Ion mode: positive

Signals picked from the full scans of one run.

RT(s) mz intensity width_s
647 115.969 2.6e1 2
647 102.094 1.8e1 8
648 112.966 1.5e1 10
650 186.964 3.8e1 12
651 110.019 3.9e1 20
652 184.990 2.7e1 4
652 115.970 2.6e1 3
653 111.980 2.0e1 2
653 1017.536 1.3e1 4
655 139.993 2.9e1 3
655 295.232 1.2e1 5
656 128.955 3.2e1 8
657 111.985 1.4e1 6
657 241.895 1.9e1 5
658 331.141 5.1e1 5
658 1017.556 1.4e1 6
659 348.145 6.3e1 3
659 351.154 6.0e1 4
659 606.342 3.3e1 4
659 155.001 2.7e1 6
659 335.134 2.4e1 3
659 349.143 2.1e1 4
659 554.440 1.9e1 2
659 102.090 1.3e1 12
659 140.957 1.1e1 4
659 186.581 1.7e1 4
661 128.956 3.1e1 4
661 130.971 2.5e1 15
661 143.961 2.1e1 7
661 169.981 1.3e1 6
662 112.522 1.3e1 12
662 577.277 5.2e1 4
662 595.282 2.2e1 3
662 125.975 1.1e1 3
663 1016.533 2.0e1 2
664 278.222 4.9e1 3
664 110.018 3.8e1 16
664 139.990 2.9e1 10
664 115.968 2.6e1 8
664 158.003 1.4e1 6
664 112.516 1.2e1 3
665 369.153 1.7e1 5
666 368.159 4.4e1 4
666 696.419 4.2e1 4
666 701.376 3.6e1 3
666 732.306 3.3e1 3
666 263.240 2.9e1 6
666 367.161 2.7e1 3
666 499.329 2.3e1 6
666 355.293 4.1e1 5
666 367.155 2.2e1 5
666 140.998 2.0e1 4
666 113.017 1.8e1 23
667 186.961 2.7e1 5
667 128.955 2.5e1 6
667 130.967 2.2e1 7
667 112.968 1.4e1 5
667 102.094 1.2e1 4
667 201.010 1.9e1 4
668 507.287 1.2e1 4
669 128.951 2.9e1 5
669 155.004 2.9e1 8
669 494.333 2.5e1 4
669 112.520 1.6e1 8
669 532.726 1.5e1 5
669 280.092 1.1e1 3
670 467.131 4.1e1 4
670 281.097 3.2e1 3
670 1064.443 3.0e1 4
670 600.190 1.8e1 7
670 560.676 1.6e1 4
670 813.773 1.2e1 5
670 259.211 4.7e1 5
670 991.500 3.4e1 3
670 563.179 3.2e1 5
670 307.195 2.5e1 4
670 533.711 2.0e1 4
670 731.185 1.9e1 3
671 1062.421 4.2e1 5
671 533.221 3.7e1 6
671 1066.429 2.5e1 5
671 229.050 2.2e1 6
671 182.985 2.0e1 5
671 1031.501 1.9e1 3
671 556.169 1.4e1 4
671 468.118 1.4e1 3
671 413.216 1.3e1 5
671 811.803 1.1e1 3
671 335.259 5.2e1 3
671 229.054 2.8e1 4
671 543.197 1.3e1 4
672 532.209 3.2e1 6
672 267.969 1.2e1 5
672 535.215 1.1e1 7
673 291.204 2.6e1 5
673 1035.452 1.7e1 3
673 158.961 4.7e1 7
674 534.215 3.6e1 4
674 526.281 2.7e1 3
674 155.000 2.0e1 4
675 997.636 6.6e1 4
675 502.331 3.8e1 3
675 141.001 1.6e1 3
676 240.104 6.4e1 5
676 337.173 2.7e1 5
676 287.128 2.2e1 6
676 288.635 6.5e1 4
676 289.631 2.9e1 4
676 624.258 1.3e1 2
677 597.254 1.6e1 3
677 278.627 3.6e1 4
677 112.963 1.2e1 5
678 111.523 2.6e1 5
679 143.964 2.1e1 8
679 140.993 2.0e1 5
680 601.258 6.1e1 4
680 611.242 1.1e1 4
681 511.288 4.5e1 5
681 1149.517 6.4e1 4
681 286.125 4.3e1 5
681 1146.506 3.6e1 3
681 563.269 2.6e1 4
682 543.786 6.0e1 4
682 243.212 4.8e1 4
682 263.239 3.9e1 5
682 571.251 3.8e1 3
682 617.248 3.7e1 3
682 309.214 1.9e1 6
682 155.002 1.9e1 3
682 140.999 1.6e1 7
682 495.188 1.5e1 3
682 101.073 1.3e1 4
682 544.279 5.0e1 6
682 1036.609 4.6e1 4
682 1037.592 3.3e1 4
683 696.427 4.1e1 5
683 130.969 2.2e1 7
683 471.248 2.1e1 5
683 624.336 1.2e1 4
683 701.370 3.6e1 4
683 483.320 2.1e1 4
684 732.300 2.4e1 3
684 525.300 2.1e1 2
684 112.519 2.0e1 7
684 201.015 2.0e1 4
684 576.220 1.4e1 3
685 115.968 2.1e1 8
685 113.019 1.3e1 8
685 158.965 4.6e1 28
685 182.986 2.1e1 5
686 158.006 1.3e1 8
686 111.520 2.6e1 6
688 460.284 5.9e1 5
688 275.207 4.7e1 5
688 577.215 2.9e1 5
688 184.988 2.5e1 5
688 501.284 2.0e1 3
688 275.200 5.0e1 4
688 293.215 4.7e1 4
688 112.519 1.7e1 6
689 983.549 3.6e1 4
689 370.167 2.2e1 5
690 392.189 3.2e1 3
690 111.519 2.2e1 4
690 410.196 2.2e1 3
690 530.253 1.3e1 3
690 468.154 1.3e1 5
690 536.212 1.1e1 5
690 984.570 6.2e1 3
690 985.556 3.1e1 4
690 528.249 2.2e1 5
690 1038.472 1.5e1 3
691 527.252 4.8e1 6
691 558.172 4.3e1 5
691 145.957 1.2e1 5
691 559.177 4.5e1 7
691 619.255 3.9e1 5
691 563.193 3.7e1 4
691 539.758 2.3e1 3
691 143.965 2.2e1 4
691 1080.539 1.6e1 6
692 540.764 5.2e1 4
692 1039.676 4.9e1 4
692 288.632 4.3e1 3
692 241.201 2.1e1 5
692 467.126 2.1e1 6
692 568.717 1.2e1 4
692 567.710 1.1e1 5
692 542.314 6.8e1 3
692 1024.591 5.9e1 4
692 1027.607 5.2e1 3
692 287.630 5.1e1 5
692 541.770 3.7e1 5
692 229.051 3.3e1 4
692 562.194 3.2e1 4
692 413.226 2.7e1 4
692 567.201 1.8e1 5
692 113.017 1.3e1 4
692 566.209 1.3e1 5
692 606.196 1.1e1 5
693 412.209 6.8e1 5
693 1013.534 6.4e1 3
693 471.254 6.0e1 2
693 529.252 5.2e1 5
693 560.186 6.0e1 4
693 282.100 2.2e1 4
694 529.261 5.7e1 6
694 509.299 1.4e1 3
695 561.381 6.8e1 6
695 423.279 4.2e1 3
695 1075.503 3.0e1 3
695 1021.590 1.6e1 4
695 1046.670 1.3e1 5
696 641.243 1.1e1 5
696 569.245 6.3e1 5
696 542.282 5.9e1 4
696 1052.631 5.9e1 2
696 262.234 3.7e1 4
696 286.125 3.5e1 5
696 115.965 2.0e1 6
696 566.246 1.2e1 3
697 544.278 7.0e1 4
697 569.241 6.6e1 4
697 544.790 4.4e1 4
697 355.281 3.9e1 5
697 617.246 3.2e1 4
697 632.207 2.6e1 6
697 515.326 6.4e1 5
698 633.195 4.6e1 7
698 130.969 2.5e1 14
698 102.091 1.2e1 19
699 596.305 2.5e1 4
699 501.281 2.4e1 7
699 561.274 2.3e1 5
699 535.225 1.2e1 3
699 637.213 3.0e1 5
699 601.278 1.7e1 3
700 241.887 2.8e1 4
700 139.992 4.1e1 26
700 111.521 2.8e1 10
700 331.285 2.4e1 4
700 159.969 1.2e1 8
701 501.291 2.7e1 4
701 677.376 2.5e1 4
701 186.956 2.5e1 9
701 112.964 1.3e1 11
702 158.967 4.3e1 4
702 478.287 1.5e1 3
702 145.957 1.7e1 4
702 154.967 1.2e1 5
703 338.281 4.6e1 3
703 140.998 2.2e1 9
703 654.244 1.2e1 3
704 650.218 3.7e1 6
704 144.988 1.1e1 4
704 158.005 1.1e1 3
705 652.228 1.7e1 3
705 100.013 1.5e1 21
705 619.292 4.7e1 7
706 653.224 4.3e1 6
706 520.351 3.1e1 4
706 333.149 1.3e1 4
706 389.001 1.2e1 3
706 350.155 1.9e1 4
707 165.991 1.5e1 5
707 128.952 2.1e1 8
707 117.961 1.1e1 5
708 143.963 2.8e1 16
709 523.284 6.2e1 4
709 454.297 5.0e1 3
709 241.888 2.2e1 6
709 306.287 1.6e1 3
709 494.325 1.4e1 3
710 139.989 4.1e1 6
710 478.291 2.0e1 7
711 111.979 1.6e1 7
711 145.955 1.3e1 6
712 158.966 4.2e1 20
712 155.002 2.0e1 4
713 241.891 2.3e1 5
713 115.966 2.3e1 17
713 130.967 1.9e1 7
713 139.993 3.9e1 6
714 184.990 3.2e1 4
714 490.264 1.7e1 4
716 865.486 1.7e1 4
716 563.200 1.6e1 7
716 117.969 1.2e1 5
716 455.228 2.5e1 6
716 491.162 1.7e1 4
717 616.463 4.8e1 4
717 529.262 2.2e1 5
717 520.345 1.3e1 4
717 415.230 6.0e1 5
717 455.217 3.6e1 3
717 143.963 3.1e1 12
718 529.253 2.6e1 5
718 140.999 2.4e1 5
718 939.505 1.9e1 3
718 586.463 2.0e1 5
719 309.203 1.1e1 4
719 555.425 2.2e1 3
719 113.017 2.1e1 25
719 223.997 1.1e1 5
720 533.375 6.4e1 5
720 101.508 1.1e1 6
720 530.407 2.2e1 4
721 269.212 2.2e1 4
721 677.381 1.9e1 4
721 130.970 1.4e1 4
722 247.229 2.9e1 3
722 356.157 2.3e1 4
722 241.891 2.4e1 5
722 369.163 2.0e1 2
722 447.333 1.5e1 6
723 412.368 1.2e1 3
723 698.455 1.1e1 4
724 140.997 2.0e1 7
724 416.316 1.3e1 5
724 381.341 5.2e1 7
725 112.522 1.8e1 6
725 139.990 4.4e1 19
726 112.517 2.6e1 12
726 503.367 1.5e1 8
726 185.992 1.3e1 3
727 393.321 4.1e1 9
727 184.990 3.5e1 16
727 113.018 2.1e1 6
727 305.273 3.0e1 5
728 456.310 3.6e1 5
728 145.957 1.7e1 8
728 437.348 2.1e1 3
729 262.147 3.9e1 4
730 394.359 5.2e1 4
730 350.322 3.9e1 9
730 371.285 5.6e1 7
730 524.302 3.2e1 4
730 620.438 2.3e1 5
730 596.261 1.8e1 5
730 591.273 1.2e1 5
731 297.143 3.4e1 3
731 223.989 1.4e1 5
731 158.004 1.2e1 5
731 327.256 2.2e1 7
731 533.387 1.9e1 4
731 596.273 1.9e1 3
732 275.636 2.8e1 5
732 355.292 2.7e1 4
732 416.311 1.6e1 5
732 513.305 4.7e1 3
733 471.333 1.7e1 2
733 488.353 5.6e1 4
733 113.014 1.6e1 10
733 100.011 1.4e1 3
734 597.304 5.1e1 7
734 493.314 4.5e1 4
734 158.968 3.3e1 3
734 405.263 2.2e1 4
734 182.979 3.3e1 4
734 472.355 2.3e1 5
734 427.315 2.2e1 3
734 128.953 2.0e1 13
734 502.379 1.7e1 3
734 473.376 1.4e1 4
735 444.337 4.4e1 4
735 449.294 3.5e1 6
735 458.351 2.6e1 4
735 459.344 1.9e1 4
735 544.345 1.6e1 5
735 240.106 3.6e1 4
735 428.335 2.7e1 5
735 142.993 1.5e1 2
736 412.216 2.2e1 4
736 371.280 2.9e1 6
736 433.244 2.5e1 5
738 112.962 1.1e1 4
738 110.020 3.9e1 125
738 380.346 1.2e1 5
739 335.259 3.1e1 4
739 165.990 1.4e1 7
739 158.003 1.3e1 4
740 141.000 2.7e1 9
741 137.962 1.4e1 5
741 415.222 1.9e1 3
742 143.961 3.6e1 14
742 371.288 1.8e1 4
743 128.957 1.9e1 5
743 349.297 1.4e1 3
743 703.403 1.2e1 3
743 137.971 1.2e1 7
744 113.014 1.9e1 3
744 130.967 1.8e1 9
745 101.510 1.2e1 15
746 140.959 1.2e1 5
746 184.990 4.4e1 9
747 112.517 2.1e1 10
747 139.989 4.7e1 7
747 600.471 1.7e1 6
748 113.016 2.1e1 10
748 128.954 1.5e1 7
